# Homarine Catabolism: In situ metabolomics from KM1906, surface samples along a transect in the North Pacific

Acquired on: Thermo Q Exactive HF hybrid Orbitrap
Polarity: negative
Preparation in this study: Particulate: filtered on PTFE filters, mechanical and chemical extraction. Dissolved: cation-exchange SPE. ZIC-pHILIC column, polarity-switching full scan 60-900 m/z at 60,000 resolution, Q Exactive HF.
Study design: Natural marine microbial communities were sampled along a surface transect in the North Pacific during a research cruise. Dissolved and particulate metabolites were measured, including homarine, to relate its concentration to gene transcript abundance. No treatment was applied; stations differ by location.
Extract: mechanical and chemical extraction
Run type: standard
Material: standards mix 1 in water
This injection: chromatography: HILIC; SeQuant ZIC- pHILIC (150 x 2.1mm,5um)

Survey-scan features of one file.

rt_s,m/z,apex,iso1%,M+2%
1085,65.013,4.3e5,-,-
1086,109.040,1.7e6,5,-
1086,68.013,6.5e5,-,-
1086,106.040,5.2e6,5,1
1086,83.024,1.4e6,-,-
1086,132.056,1.2e6,9,-
1086,91.029,1.0e6,-,-
1086,145.051,7.7e5,5,-
1086,116.927,7.0e5,-,-
1086,163.062,5.2e5,-,-
1086,148.051,5.1e5,-,-
1086,136.051,5.1e5,-,-
1086,120.056,5.0e5,-,-
1086,122.035,4.8e5,-,-
1086,92.024,4.7e5,-,-
1086,134.035,4.7e5,-,-
1086,82.029,4.6e5,-,-
1086,105.045,4.6e5,-,-
1086,131.035,4.5e5,-,-
1086,121.051,4.4e5,-,-
1089,61.987,1.9e6,-,-
1095,116.927,6.8e5,-,-
1100,83.024,1.0e6,-,-
1100,100.984,4.0e5,-,-
1101,96.976,5.4e5,-,-
1105,61.987,1.8e6,-,-
1114,135.944,1.7e6,-,-
1115,61.987,1.8e6,-,-
1122,116.927,7.3e5,-,-
1123,96.976,6.0e5,-,-
1124,109.040,1.5e6,-,-
1124,83.024,1.3e6,-,-
1124,68.013,5.5e5,-,-
1124,65.013,4.9e5,-,-
1124,122.035,3.8e5,-,-
1130,61.987,1.7e6,-,-
1130,80.964,6.4e5,-,-
1131,135.944,1.7e6,-,-
1132,120.056,4.8e5,-,-
1132,121.051,4.6e5,-,-
1132,130.040,4.4e5,-,-
1132,171.067,4.1e5,-,-
1132,118.040,3.8e5,-,-
1133,107.035,1.6e6,-,-
1133,109.040,1.2e6,-,-
1133,145.051,5.3e5,-,-
1133,136.051,4.2e5,-,-
1135,61.987,2.0e6,-,-
1136,173.104,5.7e5,-,-
1139,214.080,4.2e5,-,-
1142,116.927,7.2e5,-,-
1143,95.979,8.3e5,-,-
1146,106.040,2.6e6,-,-
1152,83.024,6.5e5,-,-
1155,118.040,4.2e5,-,-
1158,95.979,8.8e5,-,-
1158,96.976,6.0e5,-,-
1165,95.979,8.9e5,-,-
1166,61.987,1.8e6,-,-
1166,96.976,6.0e5,-,-
1169,134.035,4.1e5,-,-
1170,107.035,1.7e6,5,-
1170,145.051,8.1e5,-,-
1170,65.013,5.7e5,-,-
1170,122.035,5.2e5,-,-
1170,66.008,4.1e5,-,-
1170,65.997,4.0e5,-,-
1171,135.944,1.4e6,-,-
1174,61.987,1.8e6,-,-
1174,96.976,5.2e5,-,-
1179,135.944,1.3e6,-,-
1182,95.979,9.0e5,-,-
1187,61.987,1.7e6,-,-
1188,135.944,1.3e6,-,-
1190,80.964,5.7e5,-,-
1193,135.944,1.3e6,-,-
1193,116.927,6.6e5,-,-
1195,61.987,1.8e6,-,-
1195,83.024,1.7e6,-,-
1195,68.013,9.3e5,-,-
1195,82.029,5.9e5,-,-
1195,107.024,4.6e5,-,-
1195,82.040,4.4e5,-,-
1195,65.997,4.1e5,-,-
1195,108.019,4.1e5,-,-
1196,109.040,2.1e6,-,-
1196,107.035,2.1e6,5,-
1196,132.056,1.3e6,11,-
1196,91.029,1.0e6,-,-
1196,145.051,9.6e5,-,-
1196,148.051,7.6e5,-,-
1196,122.035,6.5e5,-,-
1196,136.051,6.5e5,-,-
1196,163.062,6.3e5,-,-
1196,131.035,5.7e5,-,-
1196,118.040,4.5e5,-,-
1196,130.040,4.4e5,-,-
1196,175.062,4.4e5,-,-
1196,159.067,4.3e5,-,-
1196,157.051,4.2e5,-,-
